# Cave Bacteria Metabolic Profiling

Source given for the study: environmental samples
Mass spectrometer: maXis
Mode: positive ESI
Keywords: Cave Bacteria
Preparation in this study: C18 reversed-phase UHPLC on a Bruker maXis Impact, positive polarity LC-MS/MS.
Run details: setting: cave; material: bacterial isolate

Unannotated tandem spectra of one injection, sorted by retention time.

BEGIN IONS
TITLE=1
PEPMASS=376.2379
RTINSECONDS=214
86.100 10
103.057 5
120.085 63
121.089 7
129.107 5
130.054 5
147.081 6
171.155 7
183.156 9
185.171 7
188.077 5
197.135 8
199.152 4
217.141 12
226.126 5
227.111 5
229.163 100
230.123 4
230.167 11
233.173 6
244.138 9
245.134 7
END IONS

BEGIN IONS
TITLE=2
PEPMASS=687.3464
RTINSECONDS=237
120.083 3
167.085 9
183.153 6
184.112 4
185.096 5
189.090 7
211.148 3
212.108 15
217.086 18
223.159 6
229.159 100
230.162 12
251.155 9
288.123 7
309.151 6
343.202 4
439.298 4
440.257 10
516.217 3
534.228 13
535.232 3
647.314 4
END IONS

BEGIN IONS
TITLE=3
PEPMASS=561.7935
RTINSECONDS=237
120.083 15
136.078 100
137.082 10
155.084 6
183.151 15
215.143 7
217.137 50
218.142 7
229.160 8
230.116 17
233.134 10
235.148 49
236.150 7
245.132 15
263.145 19
264.147 7
337.228 7
360.199 6
365.226 6
430.723 10
502.270 7
527.305 11
END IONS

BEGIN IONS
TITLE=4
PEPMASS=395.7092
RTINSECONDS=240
103.056 11
110.071 49
116.071 31
120.080 47
127.086 23
136.077 100
148.076 18
155.082 26
183.147 11
195.112 11
217.133 70
218.137 13
223.153 13
229.154 47
233.130 35
245.127 63
251.149 14
261.125 35
279.143 16
290.156 12
318.144 17
390.179 11
END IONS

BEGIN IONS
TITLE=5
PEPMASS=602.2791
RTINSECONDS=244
116.074 18
120.084 4
167.086 16
183.154 4
215.090 5
217.139 100
218.142 16
229.159 5
243.084 8
245.134 35
246.138 5
257.100 10
263.145 9
340.139 27
341.142 7
360.199 13
361.203 4
459.216 7
END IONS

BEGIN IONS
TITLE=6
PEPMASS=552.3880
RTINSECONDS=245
86.099 5
120.084 4
126.059 3
136.078 5
147.081 4
155.086 6
183.154 46
184.156 6
211.149 55
212.152 8
217.138 3
229.161 100
230.120 4
230.164 10
244.135 6
245.133 5
306.225 3
324.235 8
337.230 4
342.245 6
439.299 3
552.388 11
END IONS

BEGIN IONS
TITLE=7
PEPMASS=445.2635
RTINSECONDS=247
119.053 4
120.086 9
127.092 11
136.082 100
137.085 9
155.088 36
183.157 7
217.142 52
218.147 8
229.164 66
230.167 8
235.154 27
236.157 4
245.139 32
246.141 5
252.145 4
263.149 7
286.188 20
302.162 5
383.243 16
384.247 4
399.218 12
END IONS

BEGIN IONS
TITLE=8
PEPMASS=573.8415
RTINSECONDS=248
120.087 11
126.061 8
167.126 8
171.158 91
172.162 7
199.117 7
199.154 33
217.144 23
229.165 15
245.140 18
344.199 9
376.702 9
425.230 19
425.729 9
426.239 53
426.739 23
427.239 7
455.289 8
474.768 100
475.269 55
475.769 26
508.267 8
END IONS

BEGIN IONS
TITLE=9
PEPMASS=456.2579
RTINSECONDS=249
110.077 11
116.076 7
119.055 7
120.086 11
136.083 100
137.085 13
155.090 6
195.083 5
217.143 9
229.168 7
235.155 24
236.159 7
245.141 6
251.164 6
292.141 12
293.144 5
325.187 6
383.247 8
393.206 6
405.232 12
439.218 20
440.223 10
END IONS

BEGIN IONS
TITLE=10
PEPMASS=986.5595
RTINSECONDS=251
183.155 12
217.141 12
229.161 12
245.136 16
263.147 11
337.232 29
338.233 10
360.199 11
365.228 51
366.229 14
383.239 31
399.213 8
480.293 100
481.298 27
609.354 14
610.356 6
627.367 20
628.370 6
724.421 32
725.423 15
871.494 15
986.562 58
END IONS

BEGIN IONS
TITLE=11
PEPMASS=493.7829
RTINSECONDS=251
110.075 35
116.074 85
120.084 25
129.105 13
136.079 100
137.083 18
155.085 100
156.082 15
183.153 61
217.140 74
218.144 14
229.160 45
235.150 36
240.177 18
245.134 69
252.141 30
254.157 17
263.145 37
337.231 57
338.235 14
365.226 27
399.215 28
END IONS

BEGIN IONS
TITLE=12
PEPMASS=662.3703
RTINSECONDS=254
120.080 7
148.059 7
155.082 8
169.133 11
195.113 7
197.129 9
199.107 10
217.133 8
227.101 7
244.129 25
245.113 100
246.116 12
296.195 10
298.174 23
341.180 9
342.180 17
397.242 22
427.268 7
455.263 12
496.310 16
583.321 26
584.321 7
END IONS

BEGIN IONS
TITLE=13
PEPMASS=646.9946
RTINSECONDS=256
110.071 60
120.082 54
155.086 41
181.095 50
183.148 51
195.112 37
211.142 31
216.097 44
226.117 62
229.153 63
235.120 70
244.130 44
245.124 34
266.124 46
296.162 52
323.170 54
326.206 35
331.161 50
363.177 35
419.716 44
428.214 100
645.322 56
END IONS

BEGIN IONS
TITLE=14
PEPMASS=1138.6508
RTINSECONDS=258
229.154 11
230.119 10
342.180 10
359.206 11
366.136 11
455.266 14
486.259 17
583.322 67
584.323 30
585.321 15
653.396 15
682.384 15
781.458 45
782.458 29
827.429 43
828.431 40
894.542 26
895.551 17
940.516 67
941.508 64
942.522 16
1138.651 100
END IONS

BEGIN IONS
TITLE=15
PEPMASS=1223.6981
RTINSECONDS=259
342.179 15
344.181 13
455.262 16
472.238 14
473.244 9
583.321 38
584.323 21
682.390 12
752.466 15
753.465 10
781.461 8
827.419 11
828.430 8
880.525 65
881.525 26
882.524 10
926.492 100
927.494 39
928.500 17
1025.560 9
1221.675 8
1223.702 76
END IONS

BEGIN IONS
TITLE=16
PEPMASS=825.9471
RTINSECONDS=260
197.126 22
199.105 21
227.099 40
229.115 18
230.111 38
296.193 24
331.156 16
342.174 14
344.177 100
345.179 16
395.257 12
397.237 11
427.262 10
455.258 20
472.285 10
583.315 42
584.318 23
608.331 10
626.343 15
707.399 20
725.408 34
726.412 17
END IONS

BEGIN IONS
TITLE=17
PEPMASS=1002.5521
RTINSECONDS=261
136.076 10
155.080 8
213.157 8
217.131 7
229.152 26
233.125 7
245.125 7
261.121 8
286.173 10
376.219 7
383.224 100
384.227 26
399.198 10
408.187 8
473.269 8
620.332 11
627.340 48
628.342 16
774.409 9
790.401 15
791.411 8
1002.549 42
END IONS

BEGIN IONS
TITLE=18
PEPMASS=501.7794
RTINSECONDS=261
110.070 37
116.069 25
120.080 36
127.086 17
129.102 20
136.074 54
155.081 43
181.090 17
183.148 30
185.162 51
211.139 17
213.157 40
217.130 69
229.152 100
230.154 18
233.129 28
245.125 43
261.121 29
286.169 19
287.145 17
383.223 37
407.181 24
END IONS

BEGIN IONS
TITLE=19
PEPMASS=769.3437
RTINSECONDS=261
116.069 3
169.134 3
183.146 3
185.091 3
211.140 4
217.131 5
227.101 3
229.151 5
230.108 3
233.126 4
244.127 3
263.136 7
340.156 3
344.177 2
360.187 3
398.160 3
453.243 2
473.267 3
626.286 5
672.289 11
673.291 4
769.341 100
END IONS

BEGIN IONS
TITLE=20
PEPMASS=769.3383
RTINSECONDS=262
115.084 7
127.084 6
129.099 7
167.078 7
183.148 6
185.160 7
195.110 6
211.142 7
215.133 6
217.128 11
226.116 6
229.150 19
244.122 8
245.121 10
263.136 9
326.200 6
340.156 8
344.175 6
455.255 8
626.284 7
672.285 7
769.339 100
END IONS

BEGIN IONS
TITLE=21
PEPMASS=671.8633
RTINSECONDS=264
110.069 12
120.079 9
169.131 100
170.133 12
171.146 11
183.147 7
197.126 94
198.128 15
199.104 7
211.142 8
215.136 11
227.100 8
229.150 11
244.126 16
245.123 11
296.193 75
297.194 23
326.202 6
344.176 22
395.256 20
396.260 6
474.737 10
END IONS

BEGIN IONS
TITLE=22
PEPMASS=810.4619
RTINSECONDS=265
126.055 4
169.135 4
195.112 5
197.128 11
200.141 6
217.131 4
227.100 4
229.151 7
244.128 6
245.122 4
263.138 41
264.140 9
308.194 5
341.181 5
360.191 100
361.193 25
362.196 7
409.245 6
459.259 4
620.344 4
638.346 9
639.353 3
END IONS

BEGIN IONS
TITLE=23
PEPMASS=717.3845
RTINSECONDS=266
120.080 10
169.134 40
197.128 14
217.132 12
245.114 100
246.118 13
292.128 12
310.138 27
342.181 17
381.212 31
382.213 11
409.207 54
410.211 16
427.269 9
455.264 18
472.289 9
480.280 12
508.274 41
509.277 12
555.330 11
583.323 38
584.325 17
END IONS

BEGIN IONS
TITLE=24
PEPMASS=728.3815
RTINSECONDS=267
120.081 25
147.113 21
169.134 60
183.114 23
183.147 25
197.129 32
200.140 25
211.146 26
215.139 57
226.120 24
229.156 72
244.127 24
244.167 32
245.114 100
268.201 23
310.142 32
323.172 30
381.213 39
409.210 61
410.215 21
481.284 22
508.279 38
END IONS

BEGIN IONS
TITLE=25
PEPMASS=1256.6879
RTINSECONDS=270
226.115 8
245.111 100
246.116 12
340.160 10
342.178 14
355.159 11
373.168 16
453.240 18
455.261 18
540.273 9
583.318 72
584.319 27
635.343 13
638.346 14
653.355 47
654.356 16
827.420 93
828.424 50
829.424 12
926.481 13
1032.590 12
1033.597 9
END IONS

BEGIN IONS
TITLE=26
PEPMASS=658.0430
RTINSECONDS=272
101.072 18
110.071 28
120.081 43
147.077 34
169.133 22
188.069 24
195.115 20
209.093 22
211.142 26
217.135 47
227.102 49
229.154 24
244.130 78
245.115 100
269.106 17
278.151 22
296.160 25
341.181 64
342.181 34
427.270 22
455.269 22
583.325 45
END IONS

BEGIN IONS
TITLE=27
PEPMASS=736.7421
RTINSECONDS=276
101.070 14
120.082 16
169.133 30
183.115 21
183.150 14
197.129 15
200.138 100
201.140 18
211.143 14
213.121 14
215.140 23
227.106 21
228.132 18
229.154 29
244.129 24
245.114 19
326.205 19
428.210 14
474.744 17
583.326 21
620.344 14
638.349 21
END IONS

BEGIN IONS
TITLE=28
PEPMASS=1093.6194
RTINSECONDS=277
199.107 11
227.103 27
229.116 6
247.129 8
308.194 6
326.171 5
342.180 7
344.181 100
345.184 17
409.243 4
454.230 7
455.265 8
472.240 6
583.321 21
584.329 8
585.322 4
638.349 4
865.473 5
926.497 30
927.495 17
928.500 5
1032.606 8
END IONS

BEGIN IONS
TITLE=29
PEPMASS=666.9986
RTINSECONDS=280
86.094 21
98.062 18
120.082 30
129.104 20
147.078 31
155.089 19
183.151 30
195.115 22
213.089 25
229.161 26
235.117 18
244.130 97
245.134 28
278.149 20
280.166 19
296.161 25
326.170 20
341.182 100
342.181 18
363.173 19
455.216 27
631.813 16
END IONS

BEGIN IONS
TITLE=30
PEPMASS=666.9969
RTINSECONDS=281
120.081 26
183.148 20
195.110 13
201.123 13
213.088 16
229.156 14
244.130 77
245.128 16
278.147 13
296.162 14
326.173 24
341.181 100
342.186 14
363.176 20
388.171 13
413.160 13
455.213 36
526.272 13
540.302 12
542.268 12
568.290 22
600.294 13
END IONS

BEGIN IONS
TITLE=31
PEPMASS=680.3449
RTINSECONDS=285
110.071 12
120.080 12
183.151 22
195.112 10
211.145 33
212.140 17
213.084 9
226.120 11
229.155 14
245.116 9
260.067 11
266.132 10
278.151 10
310.142 12
326.207 15
327.144 100
328.150 27
355.138 47
363.177 13
430.231 10
607.824 9
628.291 11
END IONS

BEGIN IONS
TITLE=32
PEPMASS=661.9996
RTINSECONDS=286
110.069 12
120.081 21
147.078 13
166.059 15
217.132 12
227.107 12
229.154 11
235.120 14
241.113 13
244.129 84
245.133 16
269.106 19
278.148 14
296.158 12
341.182 100
342.183 20
363.175 15
377.218 14
395.228 12
397.162 21
485.238 11
632.816 11
END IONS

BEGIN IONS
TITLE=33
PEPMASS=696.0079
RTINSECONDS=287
104.052 29
120.080 44
126.055 25
181.098 25
183.147 31
195.115 30
198.123 33
226.120 47
229.153 28
244.129 53
278.150 52
279.151 28
296.161 53
331.161 55
363.177 26
367.235 35
377.215 35
388.170 37
395.225 39
412.220 27
428.214 100
429.211 26
END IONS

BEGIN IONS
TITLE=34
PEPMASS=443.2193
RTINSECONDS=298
84.047 35
84.085 23
110.071 100
120.082 27
129.102 38
130.065 29
136.078 32
147.113 18
155.081 23
159.094 20
171.997 18
173.102 26
176.074 25
185.074 19
219.117 18
240.177 19
245.122 24
255.100 36
263.136 19
274.147 25
317.120 20
377.196 18
END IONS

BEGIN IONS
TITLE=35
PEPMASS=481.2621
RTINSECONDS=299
98.026 11
110.070 27
112.088 13
127.085 11
129.105 18
130.055 10
139.051 11
159.089 15
169.136 10
180.105 11
183.154 13
197.129 14
209.135 10
211.189 10
215.138 13
240.085 10
245.129 11
249.096 15
254.091 12
286.139 13
323.149 11
481.263 100
END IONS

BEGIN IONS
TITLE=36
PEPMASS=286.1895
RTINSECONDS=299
88.949 6
92.058 8
108.041 9
110.071 12
112.968 6
139.991 7
140.051 20
141.056 10
147.122 6
167.062 100
168.065 25
175.015 14
185.071 50
186.077 23
195.071 8
196.061 7
203.140 6
213.064 16
229.107 6
232.935 7
238.098 17
239.104 8
END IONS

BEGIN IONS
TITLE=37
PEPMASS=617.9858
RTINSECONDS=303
110.072 21
120.081 44
126.056 13
130.049 14
147.076 27
155.093 24
181.097 14
235.119 33
244.130 100
245.130 20
249.097 15
259.136 13
266.125 30
278.151 19
296.161 19
341.181 73
342.183 26
363.177 20
395.231 18
500.230 13
526.272 14
573.312 17
END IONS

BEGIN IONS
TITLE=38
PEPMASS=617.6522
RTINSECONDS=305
110.071 19
120.081 26
147.076 26
155.093 18
195.115 16
227.103 17
235.118 20
244.129 100
245.132 13
249.100 13
252.137 13
266.125 33
278.150 30
296.161 15
315.154 23
341.182 81
342.182 14
363.177 28
367.235 25
395.222 16
419.717 25
500.232 15
END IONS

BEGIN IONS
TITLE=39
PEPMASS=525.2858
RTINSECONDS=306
84.048 9
110.071 22
129.102 10
171.081 9
172.099 8
183.116 10
183.155 9
185.095 11
208.076 10
209.092 9
226.122 14
229.157 11
244.174 8
253.091 11
255.109 9
357.923 9
368.194 10
462.515 9
477.859 8
502.240 8
523.251 14
525.286 100
END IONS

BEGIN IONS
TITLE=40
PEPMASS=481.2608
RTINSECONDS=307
84.993 10
107.084 9
110.070 16
120.082 15
122.068 13
127.087 9
129.103 14
136.076 11
147.116 9
151.067 9
167.082 11
211.148 12
287.087 11
301.118 11
308.105 10
338.836 9
349.166 13
373.900 10
412.961 9
417.205 11
452.210 10
481.263 100
END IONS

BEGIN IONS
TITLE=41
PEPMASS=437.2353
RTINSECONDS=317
101.108 10
110.074 17
116.073 14
120.082 23
129.104 15
132.089 10
141.073 10
147.073 11
178.098 9
183.143 12
184.074 16
189.051 10
207.156 10
221.117 17
222.191 10
233.191 33
244.138 11
255.071 10
262.148 10
282.083 11
363.169 14
437.235 100
END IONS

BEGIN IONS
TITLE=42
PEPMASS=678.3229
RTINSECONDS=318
116.071 16
183.150 62
184.150 6
205.117 9
211.143 60
212.145 11
229.154 9
235.117 8
240.039 16
258.051 21
266.128 11
325.129 100
326.130 15
326.208 18
353.125 61
354.128 12
419.720 6
430.224 5
450.176 13
527.280 9
528.285 5
563.248 7
END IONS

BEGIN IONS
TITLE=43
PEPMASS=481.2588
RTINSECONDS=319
103.058 8
110.073 8
116.070 10
130.066 7
152.058 12
153.084 11
170.133 8
175.150 8
203.089 10
217.167 8
225.181 7
254.099 8
255.140 9
266.129 22
269.116 8
273.773 9
283.013 11
324.815 8
359.146 7
466.502 7
476.915 8
481.260 100
END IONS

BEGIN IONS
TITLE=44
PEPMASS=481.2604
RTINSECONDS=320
111.076 17
116.068 11
120.084 8
136.071 11
148.117 9
158.077 10
165.017 8
178.048 9
185.073 10
201.118 9
215.137 10
235.119 11
252.142 8
265.181 11
266.123 18
295.169 9
384.981 9
391.100 9
407.327 9
427.736 9
433.221 9
481.259 100
END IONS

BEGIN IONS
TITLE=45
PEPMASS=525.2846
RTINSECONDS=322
101.072 8
115.090 15
129.104 12
152.058 8
167.078 8
172.096 10
183.114 9
194.132 10
197.135 8
229.121 8
231.144 8
278.131 8
282.044 8
292.103 8
294.718 8
309.141 11
311.038 8
332.275 8
355.184 8
367.716 8
413.185 8
525.286 100
END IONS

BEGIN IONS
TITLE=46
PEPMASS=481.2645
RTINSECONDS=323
86.100 14
110.070 15
112.002 11
113.075 11
129.102 14
146.059 32
157.084 11
161.094 43
164.921 22
165.063 12
167.087 18
178.098 13
184.128 12
188.070 71
189.070 18
230.157 11
245.150 13
265.140 16
270.805 13
329.154 12
430.088 15
481.260 100
END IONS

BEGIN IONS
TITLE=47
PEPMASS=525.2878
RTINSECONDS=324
105.070 8
110.071 19
112.088 12
116.074 8
117.073 7
129.103 10
145.064 8
146.083 7
197.123 7
211.146 14
237.127 8
281.034 9
299.757 8
318.952 8
341.200 7
353.138 8
372.229 8
379.183 9
391.191 8
392.253 8
436.127 8
525.286 100
END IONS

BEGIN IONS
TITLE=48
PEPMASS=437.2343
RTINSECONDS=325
86.097 10
88.044 8
103.053 7
110.072 13
129.102 8
134.061 8
148.988 7
155.105 7
157.111 7
159.079 7
169.162 7
172.098 7
182.081 7
200.111 7
201.123 9
203.082 7
221.102 7
231.072 7
240.032 7
255.131 7
259.196 7
437.235 100
END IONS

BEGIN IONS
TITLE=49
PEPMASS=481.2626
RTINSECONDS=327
84.081 10
86.094 9
110.072 5
120.078 7
125.078 6
154.077 7
172.095 7
189.062 5
201.068 6
201.127 6
207.075 6
210.840 7
231.122 7
276.097 6
322.077 6
350.995 6
355.238 6
369.194 6
374.695 6
387.731 8
389.223 5
481.261 100
END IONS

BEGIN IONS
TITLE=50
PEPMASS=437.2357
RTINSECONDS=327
102.058 12
106.085 12
110.071 19
130.044 12
136.077 16
158.089 19
160.073 16
208.127 12
219.123 13
223.096 12
224.121 12
231.084 12
235.102 13
237.109 18
259.135 13
347.173 13
362.298 13
365.058 14
371.203 13
399.304 12
415.181 22
437.236 100
END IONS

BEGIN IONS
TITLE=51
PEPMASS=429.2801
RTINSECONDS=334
82.906 4
110.072 7
120.079 4
128.075 4
129.103 5
130.089 4
133.064 11
169.079 4
172.094 6
188.151 4
192.086 6
242.053 4
266.715 4
269.188 4
285.112 5
287.051 4
296.162 4
298.152 4
357.302 4
387.236 12
388.240 4
429.281 100
END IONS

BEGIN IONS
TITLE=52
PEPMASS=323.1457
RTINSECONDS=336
84.964 16
91.057 12
110.074 13
136.083 13
162.031 15
173.096 15
187.123 13
197.127 12
230.860 13
233.927 14
249.030 12
249.091 19
251.124 26
253.090 13
256.017 13
256.132 13
290.017 13
299.093 17
301.086 12
317.089 17
321.103 15
323.143 100
END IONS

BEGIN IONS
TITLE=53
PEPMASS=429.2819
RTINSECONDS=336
86.100 11
90.976 13
117.005 8
133.065 13
151.174 9
158.079 8
174.073 8
199.122 10
211.146 10
213.092 12
228.051 8
229.148 10
258.124 11
282.174 9
292.158 9
331.122 8
366.148 8
371.098 8
387.236 21
407.207 8
427.333 8
429.281 100
END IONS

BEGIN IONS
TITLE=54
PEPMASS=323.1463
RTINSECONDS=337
84.083 23
85.052 12
97.079 11
110.069 10
110.098 12
125.058 11
141.105 12
141.987 18
144.070 11
156.035 12
157.107 18
165.097 11
218.062 12
233.107 17
235.072 16
251.123 21
258.025 11
278.021 11
289.098 11
299.088 11
303.212 11
323.149 100
END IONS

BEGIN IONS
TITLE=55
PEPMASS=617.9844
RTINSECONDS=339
104.054 25
110.071 40
120.079 46
148.074 18
155.094 21
181.094 22
195.114 30
199.105 22
229.160 19
235.121 42
244.128 100
266.123 40
278.150 47
296.159 21
324.153 19
341.182 79
342.182 27
363.180 27
393.978 19
395.222 31
468.238 19
558.778 26
END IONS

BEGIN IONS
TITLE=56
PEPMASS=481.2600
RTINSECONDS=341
84.960 9
129.102 8
143.131 7
153.089 7
155.102 11
172.099 9
183.144 9
185.089 10
207.124 9
217.085 10
238.123 8
242.041 9
262.141 8
270.089 9
302.862 9
305.104 9
310.685 9
341.683 8
349.112 9
425.249 9
427.058 8
481.260 100
END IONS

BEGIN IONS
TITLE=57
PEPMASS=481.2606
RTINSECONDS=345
60.978 8
110.075 14
119.087 8
128.041 9
156.076 8
222.155 8
235.082 8
239.055 11
250.038 8
254.097 10
265.013 11
269.165 10
270.890 8
306.046 8
344.014 9
346.984 9
384.930 9
401.739 8
401.958 8
426.106 9
433.282 9
481.261 100
END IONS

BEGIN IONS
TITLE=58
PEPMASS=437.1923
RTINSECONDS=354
84.083 6
97.992 4
110.070 4
128.985 3
130.089 4
133.995 4
159.089 3
172.094 5
173.098 3
211.144 4
212.089 6
212.976 3
223.077 4
227.086 3
228.141 3
244.142 4
249.108 10
265.149 6
303.121 6
326.214 4
363.089 3
437.194 100
END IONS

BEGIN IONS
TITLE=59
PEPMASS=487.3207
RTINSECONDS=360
90.057 15
105.070 15
136.074 14
140.037 15
157.092 14
177.089 14
184.212 14
220.113 16
225.122 25
244.093 15
249.118 14
254.102 18
258.188 17
295.132 15
301.093 15
304.279 14
399.276 15
441.725 15
449.753 14
480.273 18
482.838 14
487.322 100
END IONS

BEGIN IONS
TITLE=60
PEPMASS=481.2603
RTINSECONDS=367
102.060 7
113.074 7
129.105 7
130.085 6
132.925 6
141.110 8
157.104 6
159.094 8
170.154 6
172.096 21
189.051 6
204.135 7
225.087 7
230.101 6
254.098 7
265.137 7
281.808 6
292.135 6
309.132 8
322.042 8
479.240 6
481.260 100
END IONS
